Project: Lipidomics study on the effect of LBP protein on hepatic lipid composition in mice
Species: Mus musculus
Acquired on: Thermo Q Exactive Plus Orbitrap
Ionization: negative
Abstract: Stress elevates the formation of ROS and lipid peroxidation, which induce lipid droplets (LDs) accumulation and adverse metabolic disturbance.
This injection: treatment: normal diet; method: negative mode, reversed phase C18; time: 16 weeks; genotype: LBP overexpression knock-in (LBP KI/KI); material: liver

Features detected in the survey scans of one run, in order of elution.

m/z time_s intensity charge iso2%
472.998 1100 4.1e4 - -
231.122 1100 3.8e4 - -
216.005 1102 1.6e5 - -
214.951 1102 5.6e4 - -
283.153 1102 3.8e4 - -
492.359 1102 3.8e4 - -
256.770 1102 3.7e4 - -
225.148 1103 4.3e4 - -
282.250 1103 4.2e4 - -
221.840 1105 2.1e5 - -
506.332 1105 8.3e4 - -
296.229 1106 4.1e4 - -
271.153 1106 4.1e4 - -
327.252 1106 3.9e4 - -
255.820 1107 2.6e5 - -
259.814 1107 9.2e4 - -
389.802 1107 4.9e4 - -
431.853 1107 4.1e4 - -
254.773 1109 1.8e5 - -
404.919 1109 4.2e4 - -
331.174 1109 3.7e4 - -
377.270 1110 1.4e5 1 -
202.938 1110 9.4e4 - -
347.755 1110 7.2e4 - -
215.063 1110 5.6e4 - -
434.890 1110 4.1e4 - -
405.265 1110 3.7e4 - -
257.817 1111 2.7e5 - -
346.708 1111 4.9e4 - -
675.976 1111 4.8e4 - -
317.158 1111 4.3e4 - -
1092.296 1111 4.2e4 - -
324.252 1111 4.0e4 - -
257.937 1111 3.9e4 - -
318.935 1113 4.5e4 - -
267.142 1114 1.3e5 - -
420.838 1114 8.0e4 - -
410.809 1114 5.2e4 - -
281.210 1114 4.3e4 - -
229.179 1114 4.1e4 - -
390.904 1116 6.8e4 - -
325.182 1116 5.8e4 - -
289.127 1116 5.3e4 - -
596.161 1116 4.9e4 - -
249.148 1116 4.3e4 - -
512.163 1117 1.9e5 - -
309.169 1117 6.0e4 - -
204.978 1117 4.9e4 - -
366.903 1117 4.8e4 - -
297.867 1118 2.0e5 - -
218.815 1118 6.9e4 - -
223.976 1118 6.2e4 - -
277.142 1118 4.1e4 - -
735.451 1120 4.9e4 - -
320.837 1120 4.3e4 - -
381.063 1120 3.9e4 - -
554.837 1120 3.7e4 - -
334.756 1121 8.6e4 - -
281.948 1121 8.4e4 - -
223.899 1121 3.7e4 - -
299.873 1123 6.3e4 - -
331.883 1124 2.1e5 - -
215.065 1124 6.8e4 - -
527.392 1125 8.5e4 - -
243.195 1125 5.5e4 - -
334.953 1125 5.1e4 - -
415.106 1125 4.1e4 - -
536.244 1127 5.9e4 - -
301.542 1127 5.8e4 - -
227.163 1127 4.8e4 - -
205.024 1127 4.8e4 - -
230.047 1127 3.9e4 - -
307.934 1127 3.8e4 - -
472.997 1127 3.8e4 - -
415.039 1128 1.9e5 - -
344.883 1128 1.4e5 - -
253.999 1128 7.0e4 - -
313.836 1128 6.6e4 - -
236.928 1128 5.2e4 - -
327.953 1128 5.2e4 - -
316.034 1128 4.8e4 - -
505.329 1129 2.5e5 - -
495.105 1129 1.5e5 - -
586.038 1129 1.3e5 - -
325.101 1129 1.0e5 - -
746.483 1129 9.6e4 - -
506.128 1129 8.4e4 - -
515.111 1129 7.8e4 - -
220.812 1129 7.4e4 - -
517.109 1129 7.1e4 - -
348.876 1129 6.6e4 - -
594.164 1129 6.3e4 - -
608.189 1129 4.8e4 - -
499.326 1129 4.5e4 - -
526.215 1131 5.5e4 - -
245.101 1131 3.9e4 - -
203.091 1131 3.8e4 - -
207.101 1132 4.2e4 - -
346.879 1133 1.5e5 - -
294.177 1133 8.4e4 - -
309.893 1133 7.3e4 - -
201.800 1133 6.2e4 - -
214.952 1133 5.8e4 - -
214.992 1133 5.7e4 - -
606.192 1133 5.1e4 - -
253.106 1133 4.0e4 - -
248.920 1133 3.9e4 - -
301.544 1133 3.8e4 - -
261.891 1135 1.8e5 - -
584.041 1135 1.7e5 - -
350.123 1135 1.4e5 - -
344.711 1135 1.2e5 - -
536.150 1135 1.1e5 1 -
291.739 1135 1.1e5 - -
460.327 1135 9.4e4 - -
402.686 1135 6.0e4 - -
436.817 1135 5.7e4 - -
490.109 1135 5.7e4 - -
626.088 1135 4.4e4 - -
310.751 1135 4.2e4 - -
496.099 1136 2.1e5 1 -
383.674 1136 6.7e4 - -
499.828 1136 5.4e4 - -
231.003 1136 5.1e4 - -
242.896 1136 5.1e4 - -
518.182 1136 4.7e4 - -
278.827 1136 4.5e4 - -
323.104 1138 2.3e5 - -
299.864 1138 2.0e5 - -
242.820 1138 5.4e4 - -
225.148 1138 4.9e4 - -
273.916 1138 4.3e4 - -
311.167 1138 4.0e4 - -
257.210 1139 5.3e4 - -
214.989 1139 4.5e4 - -
223.899 1139 4.2e4 - -
256.861 1139 3.8e4 - -
247.981 1140 1.4e5 - -
317.925 1140 6.0e4 - -
308.906 1140 5.5e4 - -
364.940 1140 4.9e4 - -
585.044 1140 4.6e4 - -
386.930 1140 4.4e4 - -
616.221 1140 4.4e4 - -
334.136 1142 6.1e4 - -
253.143 1142 5.4e4 - -
339.198 1142 4.4e4 - -
458.318 1142 4.2e4 - -
283.226 1142 4.0e4 - -
229.179 1142 3.8e4 - -
273.132 1143 4.6e4 - -
271.919 1144 9.7e4 - -
301.861 1144 7.6e4 - -
498.096 1146 5.9e4 - -
324.252 1146 4.2e4 - -
528.212 1146 3.8e4 - -
214.949 1147 5.1e4 - -
272.094 1147 5.1e4 - -
497.164 1147 4.7e4 - -
538.147 1147 3.9e4 - -
535.155 1147 3.7e4 - -
219.890 1149 2.1e5 - -
207.064 1149 9.3e4 - -
213.013 1149 7.8e4 - -
203.939 1149 5.8e4 - -
237.952 1149 4.5e4 - -
245.101 1149 4.4e4 - -
323.184 1149 4.2e4 - -
416.072 1149 4.0e4 - -
317.158 1149 3.8e4 - -
473.612 1150 1.8e5 - -
745.480 1150 1.6e5 - -
505.134 1150 8.6e4 - -
209.116 1150 4.4e4 - -
493.108 1153 1.5e5 - -
323.851 1153 6.4e4 - -
523.195 1153 5.1e4 - -
214.992 1153 5.0e4 - -
253.179 1153 4.5e4 - -
939.625 1153 4.3e4 - -
324.107 1153 4.2e4 - -
501.367 1153 4.0e4 - -
231.916 1154 2.3e5 - -
263.888 1154 1.3e5 - -
209.832 1154 1.1e5 - -
215.067 1154 5.7e4 - -
499.325 1154 4.6e4 - -
257.937 1154 4.0e4 - -
470.125 1154 3.9e4 - -
381.823 1155 1.1e5 - -
281.174 1155 5.1e4 - -
282.250 1155 4.1e4 - -
254.815 1155 3.8e4 - -
503.137 1157 9.0e4 - -
391.799 1157 3.7e4 - -
534.152 1158 1.2e5 - -
313.822 1158 6.2e4 - -
323.184 1158 3.9e4 - -
321.854 1159 1.6e5 - -
300.260 1159 3.8e4 - -
